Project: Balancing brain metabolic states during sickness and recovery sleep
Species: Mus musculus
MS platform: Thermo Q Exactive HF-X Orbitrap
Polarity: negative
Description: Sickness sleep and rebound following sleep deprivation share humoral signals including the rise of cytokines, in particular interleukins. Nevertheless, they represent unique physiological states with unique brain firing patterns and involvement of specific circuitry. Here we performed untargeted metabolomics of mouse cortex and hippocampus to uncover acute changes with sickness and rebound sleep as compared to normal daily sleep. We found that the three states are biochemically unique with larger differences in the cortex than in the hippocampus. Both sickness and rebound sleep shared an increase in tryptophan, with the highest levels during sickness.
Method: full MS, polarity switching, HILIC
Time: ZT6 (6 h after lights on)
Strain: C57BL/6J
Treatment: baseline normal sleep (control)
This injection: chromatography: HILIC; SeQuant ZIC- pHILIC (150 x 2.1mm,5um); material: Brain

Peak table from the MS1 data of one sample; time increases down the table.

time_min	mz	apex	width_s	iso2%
23.96	123.0215	4.6e5	8	-
24.02	129.0920	2.7e6	65	-
24.04	87.0451	3.7e6	18	-
24.04	138.0195	3.7e6	34	-
24.04	143.1076	3.6e6	24	-
24.04	85.0294	8.8e5	42	-
24.04	76.9700	3.2e5	232	-
24.04	174.9565	1.5e5	18	-
24.06	106.0410	2.2e6	24	-
24.10	91.0300	6.0e5	11	-
24.10	145.0518	4.1e5	7	-
24.10	111.0563	3.2e5	21	-
24.10	147.0675	2.3e5	8	-
24.10	166.0514	1.8e5	7	-
24.10	177.0780	1.5e5	9	-
24.10	134.0722	1.3e5	10	-
24.13	85.0294	7.8e5	6	-
24.13	157.0521	1.3e5	9	-
24.25	107.0362	1.3e6	5	-
24.25	132.0565	8.0e5	5	-
24.25	121.0518	5.9e5	5	-
24.25	163.0624	5.8e5	16	-
24.25	123.0215	4.6e5	37	-
24.25	148.0515	4.4e5	5	-
24.25	145.0518	4.2e5	5	-
24.25	136.0514	3.5e5	6	-
24.25	134.0359	3.3e5	5	-
24.25	133.0518	3.3e5	5	-
24.25	159.0676	2.4e5	5	-
24.25	175.0624	2.3e5	7	-
24.25	147.0674	2.3e5	5	-
24.25	135.0675	1.9e5	7	-
24.25	108.0202	1.6e5	5	-
24.25	173.0828	1.5e5	6	-
24.29	166.0510	1.3e5	10	-
24.31	87.0451	3.4e6	11	-
24.34	143.1076	3.5e6	17	-
24.34	91.0300	5.8e5	7	-
24.34	152.0352	5.6e5	21	-
24.34	101.0243	5.1e5	166	-
24.34	120.0566	3.9e5	7	-
24.34	105.0457	3.1e5	7	-
24.34	107.0443	2.9e5	7	-
24.36	84.0090	1.2e6	52	-
24.36	109.0406	9.8e5	14	-
24.36	76.9700	3.5e5	33	-
24.36	133.0518	3.1e5	7	-
24.36	130.0409	2.4e5	7	-
24.36	150.0671	2.3e5	7	-
24.36	110.0359	2.3e5	8	-
24.36	118.0410	2.1e5	7	-
24.36	162.0672	1.7e5	7	-
24.36	107.0250	1.4e5	13	-
24.36	68.0141	1.3e5	18	-
24.36	108.0202	1.3e5	7	-
24.38	107.0362	1.1e6	6	-
24.38	163.0624	3.9e5	6	-
24.38	148.0515	3.5e5	6	-
24.38	177.0780	2.6e5	7	-
24.38	122.0358	2.4e5	7	-
24.38	147.0675	2.3e5	7	-
24.38	175.0625	2.3e5	6	-
24.38	131.0362	2.1e5	6	-
24.38	157.0520	1.8e5	6	-
24.38	159.0677	1.7e5	6	-
24.38	202.0733	1.5e5	5	-
24.38	186.0785	1.3e5	15	-
24.38	146.0722	1.3e5	7	-
24.44	143.1076	3.3e6	10	-
24.44	255.2329	3.2e6	65	-
24.44	105.0556	4.3e5	26	-
24.46	85.0294	8.2e5	11	-
24.50	174.9565	2.2e5	21	-
24.50	147.0675	2.0e5	8	-
24.55	93.0345	3.6e6	8	-
24.55	166.9935	1.0e6	9	-
24.57	107.0362	1.3e6	5	-
24.57	132.0566	7.8e5	5	-
24.57	121.0518	5.6e5	5	-
24.57	118.0409	2.4e5	5	-
24.57	175.0623	2.0e5	3	-
24.57	177.0780	1.6e5	7	-
24.61	96.9695	1.2e6	115	-
24.63	138.0195	3.8e6	17	-
24.63	87.0451	3.7e6	14	-
24.63	143.1076	3.6e6	7	-
24.63	73.0294	2.3e6	58	-
24.63	85.0294	8.7e5	25	-
24.63	93.0012	8.2e5	156	-
24.65	166.9935	9.5e5	9	-
24.65	115.0399	9.3e5	61	-
24.69	143.1076	3.6e6	7	-
24.69	84.0090	1.3e6	46	-
24.69	120.0566	4.1e5	5	-
24.69	145.0519	3.4e5	5	-
24.69	133.0519	3.0e5	5	-
24.69	105.0457	2.7e5	5	-
24.69	130.0409	2.4e5	6	-
24.69	131.0362	1.5e5	3	-
24.71	123.0215	4.0e5	5	-
24.74	174.9565	1.7e5	18	-
24.80	123.0215	4.5e5	10	-
24.84	107.0362	1.5e6	6	-
24.84	132.0565	7.1e5	6	-
24.84	121.0518	6.0e5	8	-
24.84	163.0623	5.3e5	7	-
24.84	145.0518	4.2e5	13	-
24.84	122.0358	3.4e5	6	-
24.84	133.0518	3.4e5	14	-
24.84	134.0358	3.2e5	13	-
24.84	135.0675	2.9e5	7	-
24.84	118.0409	2.4e5	14	-
24.84	147.0674	2.2e5	7	-
24.84	177.0781	2.1e5	13	-
24.84	175.0624	2.0e5	7	-
24.84	159.0676	2.0e5	14	-
24.84	108.0202	1.9e5	8	-
24.84	157.0519	1.7e5	9	-
24.84	149.0467	1.7e5	13	-
24.84	179.0570	1.6e5	5	-
24.84	186.0785	1.5e5	15	-
24.84	189.0782	1.3e5	9	-
24.84	202.0734	1.3e5	15	-
24.86	96.9600	1.8e5	5	-
24.88	143.1076	3.5e6	13	-
24.88	129.0920	2.5e6	13	-
24.88	163.0625	3.7e5	8	-
24.90	138.0195	3.5e6	19	-
24.90	93.0013	8.1e5	15	-
24.94	255.2329	3.2e6	58	-
24.94	68.0141	1.9e5	11	-
24.94	76.9880	1.4e5	8	-
25.01	123.0215	4.8e5	8	-
25.03	151.0400	6.6e5	10	-
25.09	73.0295	2.3e6	40	-
25.11	87.0451	3.6e6	13	-
25.11	128.0352	8.6e5	22	-
25.13	166.9936	9.5e5	26	-
25.15	138.0196	3.6e6	17	-
25.15	143.1076	3.5e6	13	-
25.18	129.0920	2.7e6	17	-
25.24	106.0410	3.6e6	7	-
25.24	107.0363	1.4e6	5	-
25.24	132.0566	8.6e5	5	-
25.24	121.0519	6.9e5	5	-
25.24	163.0625	6.6e5	5	-
25.24	145.0519	4.9e5	5	-
25.24	148.0516	4.8e5	5	-
25.24	82.0410	4.7e5	5	-
25.24	136.0515	4.1e5	5	-
25.24	133.0519	3.6e5	5	-
25.24	134.0359	3.5e5	5	-
25.24	135.0676	3.1e5	8	-
25.24	122.0359	3.0e5	5	-
25.24	177.0781	2.8e5	5	-
25.24	147.0676	2.7e5	5	-
25.24	138.0672	2.6e5	5	-
25.24	175.0625	2.6e5	6	-
25.24	105.0457	2.5e5	7	-
25.24	159.0677	2.5e5	13	-
25.24	118.0410	2.4e5	5	-
25.24	171.0679	2.1e5	13	-
25.24	130.0409	2.1e5	13	-
25.24	162.0673	1.9e5	6	-
25.24	186.0784	1.9e5	7	-
25.24	189.0781	1.7e5	7	-
25.24	131.0362	1.7e5	14	-
25.24	202.0734	1.6e5	9	-
25.24	179.0569	1.5e5	8	-
25.24	68.0141	1.4e5	8	-
25.24	146.0723	1.4e5	5	-
25.24	134.0723	1.4e5	15	-
25.24	166.0618	1.3e5	9	-
25.28	96.9696	1.2e6	40	-
25.30	93.0013	8.2e5	22	-
25.30	151.0400	6.7e5	13	-
25.34	87.0451	3.7e6	14	-
25.34	115.0400	9.3e5	27	-
25.37	85.0294	8.5e5	33	-
25.45	87.0452	3.5e6	7	-
25.47	106.0410	3.8e6	11	-
25.47	91.0301	4.7e5	9	-
25.47	68.0142	1.5e5	5	-
25.47	147.0676	1.4e5	7	-
25.49	143.1077	3.5e6	15	-
25.49	123.0216	4.9e5	19	-
25.49	95.9801	4.0e5	58	-
25.53	171.1389	1.7e6	227	-
25.53	152.0352	5.6e5	70	-
25.55	174.9565	1.7e5	11	-
25.60	138.0195	3.6e6	21	-
25.60	143.1076	3.5e6	7	-
25.60	129.0920	2.6e6	26	-
25.60	93.0012	7.8e5	15	-
25.60	123.0215	4.5e5	6	-
25.62	87.0451	3.6e6	10	-
25.62	166.9936	1.1e6	21	-
25.64	96.9695	1.2e6	14	-
25.64	107.0362	8.1e5	5	-
25.64	132.0565	4.5e5	6	-
